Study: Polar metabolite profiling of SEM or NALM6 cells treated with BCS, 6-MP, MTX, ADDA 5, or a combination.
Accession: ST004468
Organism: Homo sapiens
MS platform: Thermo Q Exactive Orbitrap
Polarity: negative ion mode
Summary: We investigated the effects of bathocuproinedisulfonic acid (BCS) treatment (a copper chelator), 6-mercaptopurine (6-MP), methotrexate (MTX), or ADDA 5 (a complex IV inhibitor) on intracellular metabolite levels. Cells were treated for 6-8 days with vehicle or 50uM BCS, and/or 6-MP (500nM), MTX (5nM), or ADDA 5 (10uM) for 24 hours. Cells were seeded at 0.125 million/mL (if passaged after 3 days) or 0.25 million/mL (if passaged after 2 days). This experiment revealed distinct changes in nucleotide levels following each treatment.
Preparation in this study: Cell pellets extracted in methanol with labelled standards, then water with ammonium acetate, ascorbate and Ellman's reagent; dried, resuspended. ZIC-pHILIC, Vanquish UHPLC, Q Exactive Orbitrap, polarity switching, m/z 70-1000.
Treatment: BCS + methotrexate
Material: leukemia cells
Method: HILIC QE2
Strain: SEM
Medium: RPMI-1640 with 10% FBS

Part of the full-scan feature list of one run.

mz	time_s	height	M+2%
229.036	577	2.4e5	-
166.056	577	2.1e5	-
130.024	579	1.2e6	-
183.014	579	2.2e5	-
360.094	579	2.1e5	-
409.099	580	1.3e6	-
249.062	580	1.1e6	-
168.029	580	1.0e6	-
147.044	580	5.1e5	-
405.068	580	4.6e5	-
287.041	580	3.1e5	-
170.011	580	2.8e5	-
408.060	580	2.4e5	-
118.016	580	2.0e5	-
152.061	582	1.5e6	-
104.036	582	1.1e6	-
310.022	582	7.2e5	-
589.026	582	4.5e5	-
121.031	582	4.1e5	-
315.081	582	3.8e5	-
160.026	582	3.4e5	-
208.047	582	3.3e5	-
398.003	582	3.2e5	-
332.063	582	2.5e5	-
110.992	582	2.3e5	-
169.993	583	1.5e6	-
214.049	583	1.2e6	-
78.959	583	1.1e6	-
550.118	583	7.3e5	-
329.112	583	5.4e5	-
262.018	583	5.4e5	-
103.004	583	5.3e5	-
154.016	583	4.7e5	-
130.016	583	3.6e5	-
358.091	583	3.3e5	-
311.015	583	2.1e5	-
505.144	583	2.1e5	-
103.060	583	2.0e5	-
756.101	583	2.0e5	-
396.999	585	2.0e6	-
168.044	585	1.4e6	-
122.987	585	5.9e5	-
353.009	585	3.6e5	-
152.013	585	3.2e5	-
218.036	585	2.9e5	-
108.043	585	2.6e5	-
568.130	585	2.5e5	-
427.055	586	6.1e5	-
244.059	586	2.4e6	-
580.066	586	3.8e5	-
95.962	586	2.8e5	-
187.026	586	2.1e5	-
323.062	588	2.1e6	-
134.049	588	5.4e5	-
337.041	588	2.5e5	-
185.970	588	2.4e5	-
102.020	588	2.2e5	-
175.019	589	1.1e6	-
163.053	589	2.7e5	-
156.031	589	2.1e5	-
261.073	590	2.2e6	-
124.000	590	1.3e6	-
175.036	590	4.2e5	-
130.052	590	3.5e5	-
339.960	592	1.6e6	13
175.089	592	5.2e5	-
136.042	592	3.0e5	-
300.049	592	2.7e5	-
153.991	592	2.4e5	-
211.073	592	2.2e5	-
132.032	593	2.6e6	-
320.063	593	1.8e6	-
137.042	593	1.5e6	-
118.052	593	9.0e5	-
181.063	593	6.7e5	-
225.052	593	4.4e5	-
98.025	593	3.3e5	-
263.041	593	2.7e5	-
262.076	593	2.2e5	-
686.125	595	8.5e5	13
261.062	595	4.4e5	-
327.047	595	1.1e6	-
335.062	595	8.3e5	-
150.045	595	5.4e5	-
525.037	595	3.5e5	-
144.032	595	3.0e5	-
175.085	595	2.8e5	-
153.068	595	2.5e5	-
614.146	595	2.3e5	-
273.073	595	2.1e5	-
307.065	596	3.0e6	5
247.094	596	6.3e5	-
114.021	596	4.5e5	-
286.050	596	3.1e5	-
154.996	596	2.6e5	-
321.066	596	2.3e5	-
260.071	596	2.2e5	-
558.066	597	5.2e5	-
453.089	597	2.5e5	-
124.000	598	2.0e6	-
374.085	598	5.5e5	-
251.024	598	4.9e5	-
197.058	598	4.8e5	-
259.057	598	3.8e5	-
126.021	598	3.3e5	-
352.998	598	3.1e5	-
151.995	598	3.0e5	-
165.021	598	2.4e5	-
200.987	598	2.1e5	-
199.171	598	2.0e5	-
347.039	599	2.0e6	-
151.053	599	6.1e5	-
319.079	599	4.9e5	-
108.005	599	3.8e5	-
179.047	599	3.7e5	-
979.134	599	3.4e5	-
503.086	599	2.6e5	-
172.063	599	2.5e5	-
675.072	600	1.2e6	16
499.061	600	3.6e5	-
433.084	600	2.2e5	-
128.037	601	2.6e6	-
343.021	601	1.6e6	-
193.063	601	6.0e5	-
175.019	601	5.3e5	-
199.026	601	4.1e5	-
72.993	601	4.0e5	-
341.045	601	3.2e5	-
226.084	601	3.1e5	-
153.993	601	2.8e5	-
246.062	601	2.2e5	-
275.041	602	1.6e6	-
319.031	602	6.7e5	-
283.264	602	6.6e5	-
136.042	602	5.1e5	-
196.062	602	4.0e5	-
124.042	602	3.3e5	-
142.052	602	2.9e5	-
119.000	602	2.7e5	-
213.002	602	2.0e5	-
115.078	602	2.0e5	-
413.067	604	1.4e6	-
336.105	604	4.1e5	-
212.057	604	2.8e5	-
152.037	604	2.5e5	-
446.034	604	2.4e5	-
198.987	604	2.3e5	-
381.044	605	8.3e5	-
458.040	605	3.4e5	-
433.071	605	3.1e5	-
155.036	605	2.8e5	-
160.042	605	2.6e5	-
289.020	605	2.5e5	-
267.072	606	2.4e5	-
414.070	607	3.2e5	-
365.084	608	7.2e5	-
248.078	608	4.7e5	-
337.056	608	3.1e5	-
147.025	608	2.1e5	-
447.090	609	2.1e5	-
189.053	609	1.0e6	-
274.057	609	9.8e5	-
346.056	609	4.1e5	-
128.000	611	3.5e5	-
313.045	611	3.3e5	-
83.014	612	2.6e6	-
457.056	612	8.5e5	-
318.095	612	7.2e5	-
147.025	612	4.2e5	-
191.010	612	3.8e5	-
382.080	612	3.7e5	-
323.029	612	3.0e5	-
129.015	612	2.9e5	-
364.070	612	2.8e5	-
71.014	614	2.0e6	-
243.026	614	2.9e5	-
481.040	614	2.8e5	-
381.543	614	2.5e5	-
256.237	614	2.0e5	-
339.057	615	7.5e5	-
94.981	615	2.8e6	-
258.038	615	2.9e5	-
118.024	615	2.1e5	-
302.534	617	1.1e6	-
227.962	617	8.7e5	-
166.045	617	7.1e5	-
566.114	617	3.2e5	-
584.125	617	3.1e5	-
186.954	617	2.6e5	-
89.024	618	2.3e6	-
183.972	618	1.5e6	-
193.025	618	1.1e6	-
613.143	618	5.0e5	-
147.078	618	4.3e5	-
146.983	618	4.0e5	-
218.031	618	3.8e5	-
129.025	618	3.3e5	-
191.090	618	3.1e5	-
421.073	618	3.0e5	-
190.950	618	2.9e5	-
168.992	618	2.9e5	-
361.018	619	6.1e5	-
405.029	619	3.2e5	-
390.037	620	2.3e6	-
341.073	620	1.2e6	-
425.004	620	1.0e6	-
443.014	620	8.4e5	-
365.054	620	6.7e5	-
73.029	620	5.5e5	-
512.090	620	5.2e5	-
617.033	620	3.7e5	17
167.046	620	2.1e5	-
341.975	621	2.2e5	-
71.014	621	2.9e6	-
303.084	621	4.1e5	-
208.047	621	3.6e5	-
599.020	621	3.3e5	-
343.029	621	2.9e5	-
86.001	621	2.8e5	-
635.043	621	2.3e5	-
131.000	623	1.1e6	-
291.084	623	1.0e6	-
423.040	623	6.3e5	-
152.982	623	5.3e5	-
217.017	623	5.1e5	-
281.028	623	3.8e5	-
502.981	624	2.2e5	-
131.025	624	7.1e5	-
147.025	624	6.3e5	-
211.035	624	4.9e5	-
465.089	624	4.8e5	-
441.050	624	4.8e5	-
375.069	624	4.4e5	-
147.026	624	4.2e5	-
129.026	624	4.1e5	-
530.100	624	4.0e5	-
755.079	624	2.7e5	-
520.991	624	2.4e5	-
317.063	624	2.1e5	-
361.040	625	2.1e5	-
129.016	626	3.4e5	-
216.052	626	2.7e5	-
129.060	626	2.6e5	-
504.009	626	2.5e5	-
327.047	626	2.3e5	-
558.096	626	2.2e5	-
294.083	627	1.4e6	-
366.068	627	1.1e6	-
217.036	627	5.4e5	-
193.063	627	3.6e5	-
155.001	627	3.4e5	-
181.063	627	3.2e5	-
190.073	627	2.9e5	-
289.068	627	2.6e5	-
234.062	627	2.3e5	-
255.063	627	2.1e5	-
347.042	628	7.1e5	-
151.053	628	4.9e5	-
163.053	628	2.6e5	-
127.005	630	1.2e6	-
368.009	630	7.7e5	-
417.053	630	6.4e5	-
421.025	630	2.7e5	-
424.042	631	1.9e6	-
440.998	631	5.1e5	-
233.012	631	2.6e5	-
422.990	631	2.4e5	-
359.074	631	2.1e5	-
406.032	631	1.8e6	-
399.042	631	7.8e5	-
170.047	631	4.8e5	-
119.000	631	4.1e5	-
112.990	631	2.9e5	-
201.005	633	7.9e5	-
189.022	633	3.7e5	-
574.091	633	2.7e5	-
520.004	633	2.2e5	-
228.997	634	9.8e5	-
184.026	634	8.7e5	-
72.993	634	4.7e5	-
438.022	634	2.3e5	-
367.053	636	1.2e6	-
385.063	636	6.0e5	-
375.038	636	3.7e5	-
276.073	636	3.6e5	-
393.049	636	2.2e5	-
331.072	636	2.2e5	-
438.983	636	5.1e5	-
140.037	636	4.7e5	-
166.016	636	4.2e5	-
119.000	636	3.8e5	-
325.078	636	2.8e5	-
260.041	636	2.2e5	-
247.967	636	2.1e5	-
437.019	637	1.3e6	-
456.993	637	2.8e5	-
453.994	637	2.9e5	-
459.001	637	2.5e5	-
118.052	637	2.2e5	-
154.982	639	2.8e5	-
261.109	639	2.0e5	-
155.002	640	3.1e5	-
385.063	642	5.1e5	-
145.063	642	2.2e5	-
482.082	642	2.1e5	-
391.033	643	2.3e6	-
367.052	643	8.6e5	-
323.062	643	6.9e5	-
258.062	643	2.3e5	-
393.048	643	2.1e5	-
343.042	643	2.3e5	-
232.047	643	2.2e5	-
409.044	645	2.8e6	4
257.981	645	2.5e6	17
302.052	645	2.5e6	-
503.055	645	1.5e6	6
426.058	645	9.1e5	-
382.063	645	8.6e5	-
259.023	645	8.5e5	-
304.061	645	7.9e5	-
408.047	645	7.6e5	-
86.025	645	5.8e5	-
338.073	645	5.4e5	-
364.052	645	4.8e5	-
155.002	645	4.8e5	-
337.089	645	4.2e5	-
292.068	645	4.1e5	-
381.048	645	3.9e5	-
375.038	645	3.8e5	-
307.989	645	3.3e5	-
319.079	645	3.3e5	-
364.991	645	3.2e5	-
185.988	645	2.7e5	-
276.987	645	2.2e5	-
123.058	645	2.2e5	-
174.964	645	2.1e5	-
229.987	645	2.0e5	-
390.037	646	5.7e5	-
333.060	646	1.0e6	-
172.026	646	3.3e5	-
351.094	646	3.2e5	-
395.064	648	2.8e5	-
361.023	649	1.1e6	-
94.981	649	2.9e6	-
88.988	649	5.3e5	-
247.046	649	2.3e5	-
321.027	649	2.1e5	-
377.017	650	2.1e6	-
578.961	650	1.9e6	16
392.016	650	1.4e6	-
394.032	650	6.3e5	-
376.021	650	5.2e5	-
395.028	651	2.6e6	4
161.047	651	2.5e6	-
349.022	651	1.4e6	2
319.012	651	1.2e6	-
362.006	651	8.6e5	-
365.054	651	4.9e5	-
125.026	651	4.1e5	-
348.026	651	3.5e5	-
333.028	651	3.4e5	-
379.966	651	3.4e5	-
198.987	651	2.4e5	-
115.005	652	2.8e6	-
177.005	652	2.6e6	-
121.042	652	2.8e5	-
247.027	652	2.1e5	-
96.970	654	2.0e6	-
243.063	654	1.4e6	-
335.976	654	4.1e5	-
350.073	654	3.6e5	-
318.016	654	3.4e5	-
242.055	654	3.4e5	-
445.054	654	2.4e5	-
345.058	655	2.0e6	-
168.992	655	4.1e5	-
422.039	655	3.1e5	-
283.057	655	2.4e5	-
139.053	655	2.0e5	-
192.052	657	1.7e6	-
465.089	657	1.5e6	4
78.959	657	4.6e5	-
356.063	657	3.0e5	-
365.037	657	2.9e5	-
213.052	657	2.8e5	-
290.100	657	2.7e5	-
359.007	657	2.7e5	-
236.042	657	2.6e5	-
183.042	657	2.6e5	-
134.047	657	2.4e5	-
173.010	658	2.5e6	-
360.026	658	4.0e5	-
100.040	658	3.9e5	-
322.078	658	2.9e5	-
385.062	658	2.8e5	-
206.031	658	2.1e5	-
375.038	658	2.0e5	-
170.995	660	7.3e5	-
266.088	661	1.0e6	-
338.073	661	6.6e5	-
